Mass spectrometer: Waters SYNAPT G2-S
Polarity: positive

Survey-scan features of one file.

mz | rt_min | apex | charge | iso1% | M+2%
241.881 | 4.36 | 3.8e2 | - | - | -
191.142 | 4.36 | 2.0e2 | - | - | -
219.933 | 4.36 | 1.6e2 | - | - | -
92.966 | 4.36 | 1.3e2 | - | - | -
262.860 | 4.36 | 1.1e2 | - | - | -
177.900 | 4.36 | 7.0e1 | - | - | -
88.982 | 4.36 | 1.4e2 | - | - | -
156.975 | 4.36 | 1.2e2 | - | - | -
197.908 | 4.36 | 1.1e2 | - | - | -
223.908 | 4.39 | 1.7e2 | - | - | -
132.003 | 4.39 | 1.4e2 | - | - | -
100.931 | 4.40 | 2.5e2 | - | - | -
140.091 | 4.40 | 1.6e2 | - | - | -
142.957 | 4.40 | 1.3e2 | - | - | -
93.974 | 4.40 | 7.6e1 | - | - | -
108.961 | 4.40 | 2.8e2 | - | - | -
217.857 | 4.41 | 3.0e2 | - | - | -
96.971 | 4.41 | 1.4e2 | - | - | -
176.984 | 4.41 | 1.3e2 | - | - | -
131.950 | 4.41 | 1.2e2 | - | - | -
348.068 | 4.41 | 1.1e2 | - | - | -
145.034 | 4.41 | 1.0e2 | - | - | -
181.927 | 4.41 | 6.3e1 | - | - | -
392.813 | 4.41 | 3.2e2 | - | - | -
347.815 | 4.41 | 2.0e2 | - | - | -
151.921 | 4.41 | 2.0e2 | - | - | -
429.237 | 4.41 | 1.4e2 | - | - | -
191.917 | 4.41 | 1.0e2 | - | - | -
165.910 | 4.41 | 2.0e2 | - | - | -
200.144 | 4.41 | 1.7e2 | - | - | -
155.972 | 4.41 | 1.5e2 | - | - | -
98.956 | 4.41 | 1.4e2 | - | - | -
78.984 | 4.41 | 7.0e1 | - | - | -
223.905 | 4.42 | 2.1e2 | - | - | -
192.937 | 4.42 | 2.0e2 | - | - | -
71.929 | 4.42 | 1.7e2 | - | - | -
209.979 | 4.42 | 1.7e2 | - | - | -
197.127 | 4.42 | 1.0e2 | - | - | -
261.128 | 4.42 | 9.8e1 | - | - | -
183.112 | 4.43 | 2.0e2 | - | - | -
158.961 | 4.43 | 5.1e2 | - | - | -
154.965 | 4.43 | 1.2e2 | - | - | -
194.936 | 4.43 | 1.2e2 | - | - | -
413.260 | 4.44 | 2.5e2 | - | - | -
101.964 | 4.44 | 1.4e2 | - | - | -
98.985 | 4.44 | 1.3e2 | - | - | -
219.054 | 4.45 | 2.5e2 | - | - | -
103.955 | 4.45 | 1.4e2 | - | - | -
181.985 | 4.45 | 1.0e2 | - | - | -
268.908 | 4.45 | 3.9e2 | - | - | -
258.885 | 4.45 | 3.4e2 | - | - | -
121.971 | 4.45 | 2.3e2 | - | - | -
301.072 | 4.45 | 2.1e2 | - | - | -
110.960 | 4.45 | 1.3e2 | - | - | -
229.141 | 4.45 | 1.3e2 | - | - | -
95.974 | 4.45 | 1.2e2 | - | - | -
109.969 | 4.45 | 7.7e1 | - | - | -
140.959 | 4.45 | 2.2e2 | - | - | -
130.064 | 4.45 | 1.5e2 | - | - | -
175.918 | 4.45 | 1.2e2 | - | - | -
137.964 | 4.46 | 4.5e2 | - | - | -
201.886 | 4.46 | 2.5e2 | - | - | -
262.855 | 4.46 | 1.7e2 | - | - | -
195.929 | 4.46 | 1.6e2 | - | - | -
234.861 | 4.46 | 1.2e2 | - | - | -
193.905 | 4.47 | 2.0e2 | - | - | -
309.934 | 4.47 | 1.2e2 | - | - | -
173.077 | 4.47 | 5.8e2 | - | - | -
218.924 | 4.47 | 2.7e2 | - | - | -
624.127 | 4.47 | 1.6e2 | 2 | 94 | -
189.924 | 4.47 | 1.5e2 | - | - | -
113.940 | 4.47 | 1.2e2 | - | - | -
219.895 | 4.47 | 9.6e1 | - | - | -
99.968 | 4.48 | 2.9e2 | - | - | -
181.925 | 4.48 | 1.5e2 | - | - | -
191.917 | 4.48 | 1.4e2 | - | - | -
281.854 | 4.48 | 6.2e1 | - | - | -
184.883 | 4.48 | 3.2e2 | - | - | -
279.864 | 4.48 | 1.6e2 | - | - | -
122.060 | 4.48 | 1.2e2 | - | - | -
392.813 | 4.48 | 1.2e2 | - | - | -
199.179 | 4.48 | 1.0e2 | - | - | -
182.981 | 4.48 | 8.2e1 | - | - | -
118.085 | 4.49 | 2.2e2 | - | - | -
166.957 | 4.49 | 2.2e2 | - | - | -
185.923 | 4.49 | 2.0e2 | - | - | -
191.142 | 4.49 | 1.8e2 | - | - | -
247.893 | 4.49 | 1.5e2 | - | - | -
176.981 | 4.49 | 1.2e2 | - | - | -
347.816 | 4.49 | 1.0e2 | - | - | -
118.921 | 4.49 | 6.0e1 | - | - | -
161.012 | 4.50 | 2.6e2 | - | - | -
247.889 | 4.50 | 2.2e2 | - | - | -
128.971 | 4.50 | 1.3e2 | - | - | -
429.238 | 4.50 | 1.2e2 | - | - | -
114.947 | 4.50 | 1.0e2 | - | - | -
124.955 | 4.51 | 1.9e2 | - | - | -
173.047 | 4.51 | 1.3e2 | - | - | -
197.900 | 4.52 | 2.0e2 | - | - | -
98.984 | 4.52 | 1.6e2 | - | - | -
158.960 | 4.52 | 4.2e2 | - | - | -
112.050 | 4.52 | 1.5e2 | - | - | -
114.965 | 4.53 | 2.5e2 | - | - | -
218.865 | 4.53 | 2.2e2 | - | - | -
234.933 | 4.53 | 1.7e2 | - | - | -
133.927 | 4.53 | 1.3e2 | - | - | -
243.879 | 4.53 | 6.1e1 | - | - | -
109.969 | 4.54 | 1.5e2 | - | - | -
120.010 | 4.54 | 1.2e2 | - | - | -
230.888 | 4.54 | 5.3e2 | - | - | -
157.084 | 4.54 | 3.7e2 | - | - | -
175.917 | 4.54 | 1.3e2 | - | - | -
145.035 | 4.54 | 1.1e2 | - | - | -
178.123 | 4.54 | 7.0e1 | - | - | -
192.937 | 4.55 | 1.5e2 | - | - | -
103.956 | 4.55 | 1.4e2 | - | - | -
181.984 | 4.55 | 1.4e2 | - | - | -
193.912 | 4.55 | 1.1e2 | - | - | -
195.122 | 4.56 | 2.6e2 | - | - | -
144.081 | 4.56 | 1.5e2 | - | - | -
92.966 | 4.56 | 1.4e2 | - | - | -
115.963 | 4.57 | 2.9e2 | - | - | -
219.053 | 4.57 | 2.7e2 | - | - | -
183.110 | 4.57 | 1.8e2 | - | - | -
177.956 | 4.57 | 1.7e2 | - | - | -
260.883 | 4.57 | 1.0e2 | - | - | -
173.079 | 4.58 | 4.7e2 | - | - | -
241.880 | 4.58 | 4.5e2 | - | - | -
165.982 | 4.58 | 1.8e2 | - | - | -
102.012 | 4.61 | 6.0e2 | - | - | -
125.985 | 4.61 | 2.2e2 | - | - | -
177.128 | 4.61 | 1.9e2 | - | - | -
197.900 | 4.61 | 1.7e2 | - | - | -
138.989 | 4.61 | 1.2e2 | - | - | -
165.910 | 4.61 | 1.1e2 | - | - | -
185.924 | 4.61 | 9.4e1 | - | - | -
246.861 | 4.61 | 3.5e2 | - | - | -
138.972 | 4.61 | 2.1e2 | - | - | -
110.008 | 4.61 | 1.7e2 | - | - | -
184.924 | 4.61 | 1.6e2 | - | - | -
395.672 | 4.61 | 1.2e2 | - | - | -
229.858 | 4.61 | 6.4e1 | - | - | -
218.927 | 4.62 | 3.6e2 | - | - | -
347.809 | 4.62 | 1.7e2 | - | - | -
688.153 | 4.62 | 1.4e2 | - | - | -
136.076 | 4.62 | 1.3e2 | - | - | -
225.909 | 4.62 | 9.0e1 | - | - | -
241.883 | 4.63 | 3.3e2 | - | - | -
186.897 | 4.63 | 1.6e2 | - | - | -
125.963 | 4.63 | 1.3e2 | - | - | -
275.888 | 4.63 | 1.1e2 | - | - | -
348.069 | 4.63 | 2.7e2 | - | - | -
210.930 | 4.63 | 1.8e2 | - | - | -
279.860 | 4.63 | 1.3e2 | - | - | -
87.944 | 4.63 | 1.1e2 | - | - | -
173.929 | 4.63 | 7.9e1 | - | - | -
213.885 | 4.64 | 2.0e2 | - | - | -
262.853 | 4.64 | 1.5e2 | - | - | -
130.065 | 4.64 | 1.4e2 | - | - | -
189.936 | 4.64 | 8.2e1 | - | - | -
194.117 | 4.64 | 6.4e2 | - | - | -
191.941 | 4.64 | 4.3e2 | - | - | -
121.971 | 4.64 | 2.7e2 | - | - | -
143.958 | 4.64 | 1.3e2 | - | - | -
113.940 | 4.64 | 1.1e2 | - | - | -
158.960 | 4.65 | 5.4e2 | - | - | -
161.011 | 4.65 | 2.2e2 | - | - | -
177.126 | 4.65 | 2.2e2 | - | - | -
186.955 | 4.65 | 1.3e2 | - | - | -
371.540 | 4.65 | 7.7e1 | - | - | -
102.012 | 4.65 | 5.5e2 | - | - | -
95.973 | 4.65 | 2.4e2 | - | - | -
114.970 | 4.65 | 2.3e2 | - | - | -
185.922 | 4.65 | 1.4e2 | - | - | -
111.091 | 4.65 | 1.2e2 | - | - | -
156.041 | 4.66 | 3.2e2 | - | - | -
187.922 | 4.66 | 2.1e2 | - | - | -
790.334 | 4.66 | 1.5e2 | - | - | -
186.924 | 4.66 | 1.3e2 | - | - | -
301.072 | 4.67 | 2.0e2 | - | - | -
202.894 | 4.67 | 1.8e2 | - | - | -
209.980 | 4.67 | 1.7e2 | - | - | -
344.579 | 4.67 | 1.7e2 | - | - | -
128.971 | 4.67 | 1.6e2 | - | - | -
92.966 | 4.67 | 1.3e2 | - | - | -
392.810 | 4.67 | 1.2e2 | - | - | -
347.817 | 4.67 | 1.1e2 | - | - | -
309.935 | 4.67 | 9.5e1 | - | - | -
229.138 | 4.67 | 9.1e1 | - | - | -
182.960 | 4.67 | 4.3e2 | - | - | -
131.929 | 4.67 | 2.8e2 | - | - | -
247.893 | 4.67 | 2.0e2 | - | - | -
161.095 | 4.67 | 1.9e2 | - | - | -
197.127 | 4.67 | 1.4e2 | - | - | -
260.936 | 4.67 | 9.6e1 | - | - | -
192.939 | 4.68 | 1.5e2 | - | - | -
109.968 | 4.68 | 9.1e1 | - | - | -
171.148 | 4.68 | 3.2e2 | - | - | -
139.963 | 4.68 | 2.0e2 | - | - | -
199.178 | 4.68 | 1.7e2 | - | - | -
